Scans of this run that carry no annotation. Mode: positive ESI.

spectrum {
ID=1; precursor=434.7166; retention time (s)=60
#M/Z,Abundance
86.0611,41
86.0962,100
129.1020,58
131.0823,36
143.0842,59
147.0776,67
152.0578,86
171.0757,77
197.0973,39
206.0297,32
230.1120,41
239.1396,37
244.1263,32
245.0774,33
245.1314,49
246.1095,38
251.1486,39
262.1393,35
326.1830,36
328.2148,38
362.1822,48
427.2396,98
}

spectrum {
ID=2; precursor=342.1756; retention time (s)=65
#M/Z,Abundance
84.0823,30
86.0975,19
112.0858,21
127.0864,43
129.0990,19
158.0906,21
169.1336,18
175.1167,34
189.0871,19
199.1069,21
213.0916,19
227.1051,15
228.1000,14
244.0161,17
245.1130,15
255.1453,31
278.1482,18
293.1656,15
298.1781,18
299.0770,15
329.1888,100
330.1901,14
}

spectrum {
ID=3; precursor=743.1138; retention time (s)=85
#M/Z,Abundance
105.0687,34
106.0732,11
122.0980,20
152.0552,10
153.0989,6
155.0916,6
240.1267,6
272.8452,8
309.1193,6
348.0759,6
375.1837,6
393.2025,7
415.9809,6
419.2555,9
459.4497,6
471.0045,6
492.6721,9
539.2252,6
602.8564,6
622.0216,100
623.0286,15
679.2947,6
}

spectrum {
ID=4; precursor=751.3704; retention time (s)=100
#M/Z,Abundance
112.0552,11
168.1146,10
189.0898,10
195.0760,10
199.1459,9
244.1643,16
283.0984,15
301.1864,16
325.1104,11
327.1649,15
451.1914,27
451.2719,13
459.0899,9
526.6962,13
536.2253,10
551.3270,11
553.2666,11
605.6482,10
622.0512,9
641.1695,11
736.3494,11
751.3745,100
}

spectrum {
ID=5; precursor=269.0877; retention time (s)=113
#M/Z,Abundance
86.0974,4
98.0611,9
105.0706,2
142.9711,3
151.0891,2
169.1018,3
173.0511,3
182.1651,5
183.1509,25
196.9312,2
210.1598,2
211.1442,100
212.1488,3
224.9413,3
242.0438,2
253.1655,12
254.1625,3
}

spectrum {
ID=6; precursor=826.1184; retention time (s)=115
#M/Z,Abundance
80.9497,4
118.0674,4
120.0777,4
156.0890,3
188.0716,33
205.1023,7
257.0943,4
274.0873,3
281.1182,4
456.2322,4
468.4000,5
469.4031,3
511.2389,4
537.7392,3
544.0142,4
609.0103,4
622.0284,100
623.0353,13
631.5787,3
642.9893,4
753.3909,4
822.3038,3
}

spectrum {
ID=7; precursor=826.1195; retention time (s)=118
#M/Z,Abundance
132.0840,2
146.0601,6
188.0711,30
189.0753,5
190.0784,3
202.2259,3
205.0961,16
477.4454,2
488.4485,2
540.0024,3
560.9628,2
607.8860,2
622.0304,100
623.0292,14
624.0268,3
779.5657,2
817.3024,2
}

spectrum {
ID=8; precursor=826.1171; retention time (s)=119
#M/Z,Abundance
188.0703,34
189.0678,2
205.0974,9
243.1187,3
280.0795,2
318.9830,2
357.2104,3
403.1906,2
462.0820,2
539.9998,4
603.7208,2
621.6902,2
622.0278,100
623.0308,11
624.0371,2
639.0527,2
}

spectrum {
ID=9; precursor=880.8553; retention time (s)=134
#M/Z,Abundance
86.0642,19
136.0619,13
152.0559,20
189.0896,20
245.0971,19
258.1100,14
260.1131,15
286.1364,24
343.1538,18
444.1676,14
623.2618,16
659.2700,20
659.7664,15
660.7731,15
752.5574,14
775.3411,15
787.8205,100
788.3224,68
788.8196,17
789.3271,23
871.8440,14
880.8515,66
}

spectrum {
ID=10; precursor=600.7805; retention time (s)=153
#M/Z,Abundance
86.0962,7
120.0778,6
129.1033,9
143.0829,10
171.0781,22
173.0925,100
174.0940,6
177.1029,8
188.1023,15
256.1668,10
284.1602,11
286.1411,16
355.1617,9
371.1551,7
375.1691,9
412.1789,8
460.2594,7
513.2392,7
523.2176,6
541.2293,35
542.2279,7
543.2432,7
}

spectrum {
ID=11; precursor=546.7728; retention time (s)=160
#M/Z,Abundance
86.0975,11
104.0535,10
120.0810,6
129.1018,13
130.1047,6
146.0592,12
159.0930,11
167.1164,8
183.1506,21
188.0710,100
189.0765,10
205.0982,23
211.1429,15
213.1215,5
215.1377,5
217.0800,6
263.1382,6
318.1828,11
352.1728,5
415.2335,16
446.2233,5
462.2414,9
}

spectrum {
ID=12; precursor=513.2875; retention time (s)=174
#M/Z,Abundance
84.0445,8
86.0980,12
120.0828,7
169.1311,9
171.1507,30
195.1122,29
199.1418,17
209.0935,11
217.1334,16
245.1138,100
246.1241,13
253.0363,8
272.1685,9
306.1489,8
342.1863,17
382.1224,8
427.2703,12
455.2636,48
456.2720,9
472.2942,13
473.3083,11
486.2617,11
}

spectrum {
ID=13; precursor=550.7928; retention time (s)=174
#M/Z,Abundance
110.0688,17
115.0844,16
133.0612,30
136.0764,54
155.0785,20
183.1101,16
226.1128,15
230.1127,100
231.1162,44
235.1388,18
244.0913,21
245.1263,55
252.1337,50
273.0385,14
337.2297,43
357.1729,16
365.2180,20
366.2218,20
426.2073,17
435.2718,32
485.3143,17
548.3605,18
}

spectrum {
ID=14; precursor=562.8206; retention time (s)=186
#M/Z,Abundance
84.0461,59
86.1001,25
100.0769,36
118.0872,37
120.0825,26
171.1479,53
199.1093,55
214.1384,45
217.1363,62
227.1027,66
242.1520,34
292.1667,43
326.1738,30
342.1813,66
344.1823,92
358.2102,28
394.1425,27
427.2720,38
454.2286,28
455.2685,100
472.2843,69
555.3296,35
}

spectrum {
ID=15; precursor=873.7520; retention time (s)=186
#M/Z,Abundance
159.0933,15
212.1028,15
230.1130,22
278.9955,14
415.2363,100
416.2337,28
498.1936,15
502.2431,17
511.2403,17
514.2451,23
532.1674,15
534.2357,23
556.2775,22
570.7892,16
599.7940,15
600.8987,15
601.3007,20
701.3372,19
701.3906,18
767.3922,16
795.4698,18
870.1371,18
}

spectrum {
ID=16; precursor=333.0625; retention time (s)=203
#M/Z,Abundance
131.0686,4
150.0071,7
151.1505,6
156.0771,6
157.0789,6
180.8860,5
181.1354,6
212.9550,3
229.1226,6
229.1561,4
231.9271,6
240.9363,6
242.0439,5
244.8850,6
250.9347,7
272.9243,6
273.1525,3
276.9346,8
290.0164,5
312.9454,10
333.0598,100
}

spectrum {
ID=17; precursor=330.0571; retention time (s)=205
#M/Z,Abundance
94.0650,69
127.0476,72
128.9469,78
132.8854,65
147.0819,65
149.0971,70
156.0182,93
156.0766,76
188.9166,93
191.0919,100
202.0289,72
213.9800,80
236.0765,59
250.9007,80
259.0554,81
259.0844,81
262.8937,78
262.9920,70
288.0311,63
311.0681,91
315.3748,83
330.0531,67
}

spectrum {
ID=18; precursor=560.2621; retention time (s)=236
#M/Z,Abundance
82.9465,3
129.1022,3
149.9985,4
155.1564,2
162.9220,3
214.9142,5
220.9333,4
244.0936,3
302.9184,2
368.7511,2
369.4095,3
393.9650,2
422.8174,2
447.2365,4
460.2043,3
470.5620,3
479.2275,4
502.1542,2
506.2607,3
541.9321,2
558.2404,6
560.2642,100
}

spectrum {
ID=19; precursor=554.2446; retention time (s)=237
#M/Z,Abundance
86.1001,2
113.0886,2
113.1060,2
153.1212,2
156.9482,2
168.0874,2
227.1064,2
380.0749,2
380.8281,2
386.2514,2
469.0061,2
469.2166,2
483.2160,2
502.2648,2
509.5753,2
518.2357,6
519.2467,2
520.2350,2
536.2330,11
537.2455,5
538.2772,3
554.2449,100
}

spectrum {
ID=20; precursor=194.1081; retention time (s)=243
#M/Z,Abundance
79.0528,5
83.9328,11
93.0718,8
101.0709,9
103.9545,6
107.0485,16
108.9613,8
117.0715,11
131.0818,5
133.0798,7
135.0428,100
135.0997,8
136.0490,7
155.0364,10
158.9816,10
161.0135,10
168.9521,9
171.9126,10
192.1391,6
}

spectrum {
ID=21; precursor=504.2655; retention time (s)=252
#M/Z,Abundance
86.0975,4
128.9539,6
136.9202,5
175.0385,5
176.9692,5
219.0369,4
279.0658,6
280.8930,5
313.8896,5
323.9606,4
324.8728,4
332.7874,6
348.8768,4
361.4412,4
364.9142,4
378.9294,5
394.7959,6
404.0574,4
467.2548,5
469.2647,4
486.2629,17
504.2623,100
}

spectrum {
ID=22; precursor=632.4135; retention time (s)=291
#M/Z,Abundance
245.1522,3
273.1923,2
337.2547,8
355.2631,100
356.2670,37
357.2681,3
373.2732,30
374.2773,7
410.2537,2
419.7678,3
428.2675,3
428.7719,3
429.2255,2
431.2768,19
432.2856,6
447.2440,18
448.2482,6
465.2527,29
466.2561,10
467.2591,2
483.2651,7
484.2662,3
}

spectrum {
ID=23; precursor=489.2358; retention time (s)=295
#M/Z,Abundance
80.9475,30
91.0574,12
107.0863,12
171.1136,12
184.8753,13
187.1470,12
358.8647,13
393.2084,15
411.2208,20
429.2334,35
431.2757,76
433.2426,38
447.2422,73
448.2487,12
453.2650,48
456.2436,19
456.7460,14
465.2517,100
466.2562,15
469.2625,24
471.2794,14
483.2701,26
}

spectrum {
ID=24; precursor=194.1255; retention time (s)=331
#M/Z,Abundance
88.0144,6
95.0446,4
107.0493,31
118.9482,7
135.0448,100
136.0502,12
136.9301,3
149.0612,3
151.1234,4
165.0464,7
167.0748,4
171.0474,11
}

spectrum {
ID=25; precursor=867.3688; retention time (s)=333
#M/Z,Abundance
136.0820,10
136.9204,13
169.1323,10
259.0876,13
292.1714,11
300.1364,10
354.8978,10
356.1385,10
392.8792,10
437.1909,27
445.1996,12
453.1687,100
454.1642,47
456.5193,13
500.2881,11
504.3396,12
513.2541,13
525.9655,11
564.8143,13
571.2964,10
605.3409,16
709.7220,12
}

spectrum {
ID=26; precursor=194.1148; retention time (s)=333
#M/Z,Abundance
94.0632,6
98.0602,5
107.0477,39
135.0439,100
136.0491,13
136.0982,7
164.0551,4
179.0504,6
194.1148,11
}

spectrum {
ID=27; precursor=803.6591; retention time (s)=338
#M/Z,Abundance
87.0553,7
127.0505,7
184.0720,100
262.9306,12
268.9019,7
287.0349,8
294.9615,8
326.1781,8
326.8966,8
378.9225,8
402.0914,8
472.8698,11
501.3391,7
507.3011,7
530.8340,9
592.3369,8
614.9135,7
644.0085,9
652.6571,7
719.0974,9
729.4227,9
738.8053,8
}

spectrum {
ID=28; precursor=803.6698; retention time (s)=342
#M/Z,Abundance
158.9645,34
181.0971,11
184.0747,100
185.0821,16
216.9251,10
226.9479,15
266.1304,9
328.0224,9
384.8734,10
392.9276,12
393.8826,9
398.8936,9
402.9071,9
404.9263,8
464.8181,8
582.1579,9
587.1830,12
587.2465,12
604.0347,9
635.8462,8
656.9452,9
660.6950,9
}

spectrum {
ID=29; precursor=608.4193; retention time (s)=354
#M/Z,Abundance
175.1487,3
189.1686,3
195.1419,4
215.1791,6
221.1508,4
229.1959,3
247.1714,3
339.2699,6
357.2790,100
358.2829,28
359.2886,4
403.2731,4
403.7732,4
404.2660,4
412.2702,5
421.2796,4
431.2538,10
432.2483,5
449.2591,14
450.2610,5
467.2711,5
608.4245,3
}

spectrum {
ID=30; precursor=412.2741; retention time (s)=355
#M/Z,Abundance
81.0728,6
107.0869,6
135.1178,7
149.1314,6
161.1334,7
163.1466,5
175.1493,4
177.1264,4
187.1460,4
203.1466,5
215.1814,10
221.1550,6
247.1679,10
261.1848,5
263.2001,5
273.1974,4
275.2019,6
321.2520,5
339.2647,4
357.2797,100
358.2802,16
395.2238,11
}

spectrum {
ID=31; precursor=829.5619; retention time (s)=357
#M/Z,Abundance
184.0753,10
415.2803,10
416.2885,5
433.2899,3
437.1937,37
437.2643,100
438.1997,5
438.2659,23
439.2011,3
439.2703,3
455.2796,4
633.4324,3
757.5286,2
825.5496,4
826.5546,3
829.5562,21
}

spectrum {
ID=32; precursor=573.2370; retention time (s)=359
#M/Z,Abundance
98.0629,5
109.0995,6
208.0991,10
226.9460,6
323.1604,8
386.2764,6
415.8990,5
431.1364,6
431.2578,13
437.2646,100
438.2713,24
439.2255,7
450.2748,5
485.1341,6
489.3503,6
491.2169,9
505.2500,16
509.1598,5
514.1683,10
516.2611,6
529.2371,9
537.2260,5
}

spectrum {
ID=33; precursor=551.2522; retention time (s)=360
#M/Z,Abundance
101.0677,6
115.0857,4
158.9632,4
210.0832,6
251.0890,5
271.1152,6
329.0983,4
349.0764,5
392.2248,5
415.2834,4
421.1731,5
437.2639,100
438.2709,27
439.2664,7
449.0869,5
455.1674,5
455.2750,8
469.7279,5
505.2178,5
505.2585,19
506.2542,6
548.3604,5
}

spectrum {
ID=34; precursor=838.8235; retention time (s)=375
#M/Z,Abundance
80.9486,10
86.1001,9
90.9793,13
158.9648,21
184.0745,64
200.9530,16
226.9511,100
227.2632,10
227.9640,10
269.8588,12
362.8694,10
385.0803,13
430.9086,10
436.8910,10
440.8820,10
502.9046,11
524.1010,10
579.5393,10
620.8712,14
655.6256,16
780.5865,12
835.6930,12
}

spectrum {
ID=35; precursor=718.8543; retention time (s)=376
#M/Z,Abundance
90.9770,10
91.9787,10
124.8302,11
158.9623,10
174.9544,14
184.0712,100
242.9331,14
268.9349,16
284.9371,10
297.0060,10
307.9338,11
310.9279,18
380.1859,10
380.3508,32
388.8526,10
391.2183,9
403.1574,12
405.9341,13
448.8637,12
530.8678,11
638.3536,10
645.4425,11
}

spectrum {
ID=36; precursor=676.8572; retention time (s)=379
#M/Z,Abundance
128.9541,12
171.1597,11
179.0715,14
184.8749,13
194.9333,9
199.1401,13
200.9518,100
226.9076,10
252.2728,12
265.9387,9
294.9335,10
336.9232,21
338.3469,16
345.1963,11
368.8843,12
378.9121,9
388.9430,12
446.8940,13
484.8907,10
514.8961,11
595.0029,13
643.3889,14
}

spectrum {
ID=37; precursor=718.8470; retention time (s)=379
#M/Z,Abundance
117.9981,4
122.1006,6
128.9548,9
158.9652,5
174.9543,21
184.0728,100
200.9530,11
201.0527,7
230.9620,6
242.9410,9
244.9793,6
258.0449,8
280.9346,6
294.9428,5
310.8348,5
310.9208,16
374.9149,5
377.2565,5
381.2875,6
445.2640,5
482.3853,6
530.8760,5
}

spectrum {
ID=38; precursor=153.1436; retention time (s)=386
#M/Z,Abundance
86.9908,38
98.0897,34
99.0901,45
111.0904,28
112.1016,35
124.1137,34
125.1057,100
128.0245,36
}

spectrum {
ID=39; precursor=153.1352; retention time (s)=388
#M/Z,Abundance
96.0794,5
98.0848,11
126.9713,8
135.0295,11
153.1382,100
}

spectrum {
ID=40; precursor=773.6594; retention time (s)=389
#M/Z,Abundance
86.1012,3
87.0987,3
90.9762,4
104.1071,4
158.9615,8
174.9721,3
176.9767,3
184.0730,100
185.0757,3
196.8646,3
204.0788,3
226.8791,3
226.9548,19
310.8426,4
310.9250,3
436.8749,3
437.1934,33
438.1978,9
568.3478,3
628.5344,3
637.3279,3
675.6622,4
}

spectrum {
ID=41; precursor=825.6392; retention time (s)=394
#M/Z,Abundance
86.0965,4
90.9776,5
104.1074,3
146.9804,4
184.0733,100
184.8892,3
185.0805,5
200.9504,3
226.9547,6
264.2701,7
352.9127,3
602.6006,6
640.6067,6
642.5830,46
643.5836,20
644.5741,3
764.6017,4
766.5761,43
767.5742,22
768.5900,6
822.6386,8
825.6416,18
}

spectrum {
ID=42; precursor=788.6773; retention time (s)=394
#M/Z,Abundance
124.9989,7
184.0737,100
185.0724,10
200.9482,7
226.9532,8
242.9390,6
310.9219,10
336.9265,5
378.9153,11
421.2702,4
431.1900,3
446.8904,6
472.7334,3
478.7499,3
506.2625,4
601.5078,4
602.5385,4
606.5413,3
606.5887,4
634.8301,4
666.4799,3
785.5807,4
}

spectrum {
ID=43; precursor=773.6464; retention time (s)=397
#M/Z,Abundance
82.9462,2
85.1024,4
90.9763,3
104.1074,3
158.9640,10
184.0735,100
185.0746,6
200.9545,3
226.9507,26
252.8799,3
310.9290,4
362.9228,6
416.3611,3
437.1961,11
438.1936,5
445.1603,3
530.8883,3
587.5021,3
591.5267,2
733.0129,3
741.4725,3
771.4954,5
}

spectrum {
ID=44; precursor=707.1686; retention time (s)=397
#M/Z,Abundance
90.9750,14
108.0865,7
116.0495,9
125.0031,21
158.9597,7
174.9461,7
176.9699,8
182.8940,9
184.0744,100
200.9491,19
216.9404,9
226.9551,7
305.1697,10
310.3033,6
318.3224,8
404.7473,10
407.2422,7
514.8787,7
517.0541,8
585.2109,6
605.5405,8
707.1606,37
}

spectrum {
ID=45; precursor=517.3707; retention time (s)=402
#M/Z,Abundance
90.9763,13
101.0733,7
106.9617,6
128.9564,12
173.1283,5
189.0079,8
226.9512,8
227.2135,5
264.2722,5
282.2717,5
292.8763,8
310.9843,6
361.2735,10
375.2057,6
383.1627,6
451.3603,5
471.2195,6
514.4082,5
514.5294,10
515.3478,9
515.3965,5
517.3722,100
}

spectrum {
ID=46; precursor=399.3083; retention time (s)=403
#M/Z,Abundance
85.0640,6
125.0010,17
128.9517,9
129.0708,5
184.8933,8
215.0954,9
224.8874,8
264.2628,15
311.2890,12
358.1442,5
360.3236,8
399.3069,100
}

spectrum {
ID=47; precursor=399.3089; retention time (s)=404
#M/Z,Abundance
107.0871,10
184.0732,6
185.8898,7
189.0141,5
296.2989,6
355.2082,8
399.3106,100
}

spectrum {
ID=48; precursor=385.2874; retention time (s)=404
#M/Z,Abundance
82.0664,10
94.0727,8
121.0703,9
121.1027,10
173.0237,8
175.1510,8
179.1057,8
181.1082,8
182.8976,13
184.0801,5
184.8852,18
186.8852,5
196.1057,6
198.1170,7
265.2712,5
324.1581,5
348.2599,6
383.3359,6
385.2923,100
}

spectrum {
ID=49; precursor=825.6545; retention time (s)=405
#M/Z,Abundance
86.0959,8
125.0022,6
146.9804,5
184.0735,100
185.0708,4
216.9213,6
226.9537,8
336.9279,3
352.9131,3
524.8165,3
640.6039,5
642.5817,50
643.5801,19
644.5837,6
689.6180,3
764.5931,6
766.5745,55
767.5757,22
768.5760,8
822.6472,15
823.6406,16
825.6459,20
}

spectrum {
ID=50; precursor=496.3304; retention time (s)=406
#M/Z,Abundance
83.0594,13
90.9774,51
158.9633,54
184.8873,8
192.0732,6
202.9024,8
212.2402,7
215.1692,5
226.9516,100
227.0432,5
244.8691,8
252.8720,7
291.2247,5
310.9264,9
312.0422,6
372.8317,5
407.2336,5
408.3616,7
493.3813,6
494.3778,8
494.7808,5
496.3275,28
}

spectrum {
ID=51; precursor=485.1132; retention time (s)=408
#M/Z,Abundance
80.9460,22
90.9771,23
158.9642,34
200.1993,54
207.1336,15
212.9784,22
216.9211,16
226.0485,27
226.2535,21
229.2373,31
231.2526,27
240.2339,26
256.2649,35
269.8743,16
283.2518,28
286.1434,18
300.9174,34
305.1614,16
368.9772,18
437.2691,18
441.3015,29
485.1189,100
}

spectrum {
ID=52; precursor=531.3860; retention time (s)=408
#M/Z,Abundance
90.9784,9
95.0888,7
109.1042,5
158.9626,11
200.9535,15
226.9509,4
243.0817,6
252.8755,8
273.2626,5
283.2630,37
284.2683,14
307.9588,4
321.2742,4
329.2231,6
346.2805,7
446.3433,7
459.3115,6
473.3680,7
528.5241,6
529.4191,10
529.5432,4
531.3867,100
}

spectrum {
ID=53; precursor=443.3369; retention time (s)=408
#M/Z,Abundance
145.1021,5
172.0325,6
172.1159,5
173.0190,3
184.8844,6
224.8785,6
235.0603,6
310.1370,4
333.1377,4
373.1656,7
382.1900,4
388.1262,5
391.0331,5
405.2057,6
408.2029,6
443.3360,100
}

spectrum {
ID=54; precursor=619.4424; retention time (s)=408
#M/Z,Abundance
90.9775,13
168.0069,8
186.9643,15
208.9667,12
226.9484,9
290.9313,12
327.9707,8
331.9508,13
349.9604,13
351.9583,16
393.9734,25
413.9817,16
416.9609,9
455.9868,25
457.9913,9
475.9924,17
477.9858,47
479.0063,22
540.0049,100
558.0210,57
617.4150,10
619.4429,76
}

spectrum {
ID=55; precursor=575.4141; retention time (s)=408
#M/Z,Abundance
168.0725,8
200.9500,11
254.8908,6
280.2432,5
283.2623,7
288.1260,5
319.1159,6
437.1935,6
437.2707,12
483.2929,4
487.1830,7
491.2371,6
498.3290,5
501.4780,8
515.6821,6
535.2723,6
559.1472,5
572.0430,10
572.3832,8
572.4882,5
573.4160,7
575.4152,100
}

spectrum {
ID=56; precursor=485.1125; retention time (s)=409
#M/Z,Abundance
90.9775,100
97.0621,22
140.9576,22
151.0222,31
165.1666,20
171.0646,25
182.9511,22
200.1984,25
200.9539,30
210.1932,19
236.1651,20
257.2619,25
283.2624,43
284.8170,22
319.1293,20
342.0961,21
343.2191,19
345.2362,30
347.7887,25
377.2478,22
395.2404,20
437.2646,21
}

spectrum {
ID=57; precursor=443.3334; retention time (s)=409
#M/Z,Abundance
184.8889,3
185.0316,8
242.8466,4
256.2630,8
267.1150,6
318.2047,6
376.3443,4
378.2730,8
385.3060,6
441.3207,4
441.3557,5
443.3343,100
}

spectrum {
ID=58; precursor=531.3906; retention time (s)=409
#M/Z,Abundance
90.9778,26
158.9645,15
175.0769,8
184.8877,7
214.2190,5
220.0971,7
238.0791,6
283.2621,87
284.2641,19
290.2794,6
296.2396,6
305.2396,6
311.2971,7
312.2918,5
369.3540,5
392.3244,6
406.9173,5
447.1924,5
457.2317,7
491.3056,5
494.2678,5
531.3869,100
}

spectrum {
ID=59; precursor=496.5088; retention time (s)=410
#M/Z,Abundance
83.0601,20
90.9767,56
158.9634,100
184.8909,6
212.2398,17
213.2371,4
225.0736,4
226.0127,5
226.0669,5
226.9502,20
230.2486,4
240.2668,18
283.2730,7
311.2903,15
313.3182,4
325.2092,5
357.1419,4
369.0887,6
407.7666,6
408.2847,5
464.3787,5
494.3843,5
}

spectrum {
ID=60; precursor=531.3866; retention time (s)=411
#M/Z,Abundance
90.9760,17
95.0847,17
119.0868,6
128.9562,10
158.9616,15
179.0630,6
200.9516,10
201.9561,7
260.9048,8
268.2618,9
283.2631,38
284.2734,24
285.2717,8
300.8982,6
311.2955,12
349.1882,6
394.3425,10
427.3132,6
527.4492,6
529.4106,10
529.4974,11
531.3853,100
}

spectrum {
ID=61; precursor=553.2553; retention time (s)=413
#M/Z,Abundance
85.1025,3
96.0896,4
128.9868,4
132.9621,4
158.9619,7
172.9590,5
184.0704,3
264.2650,5
264.8842,4
270.3087,3
295.2392,3
347.1748,4
357.1486,4
419.1878,9
493.3048,5
504.8185,5
506.5164,3
523.3121,4
550.6260,37
551.3300,4
551.6278,21
553.2562,100
}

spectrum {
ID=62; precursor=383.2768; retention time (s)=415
#M/Z,Abundance
75.0312,11
90.9757,9
116.0525,6
137.0926,5
151.0979,11
172.1176,11
226.9551,10
293.1699,8
341.3623,6
359.7027,5
383.2761,100
}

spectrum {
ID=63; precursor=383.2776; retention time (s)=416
#M/Z,Abundance
110.1003,6
129.0673,6
178.1217,5
184.0686,6
196.0592,7
198.9436,6
234.2181,4
306.1418,6
324.3322,6
343.1386,5
383.2763,100
}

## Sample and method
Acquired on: maXis
Time: 72 h anaerobic incubation
Extract: methanol
Medium: fecal culture medium with bile salts
Run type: medium control
Method: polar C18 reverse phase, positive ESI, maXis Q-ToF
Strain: Propionibacterium acnes HL001PA1
Dataset: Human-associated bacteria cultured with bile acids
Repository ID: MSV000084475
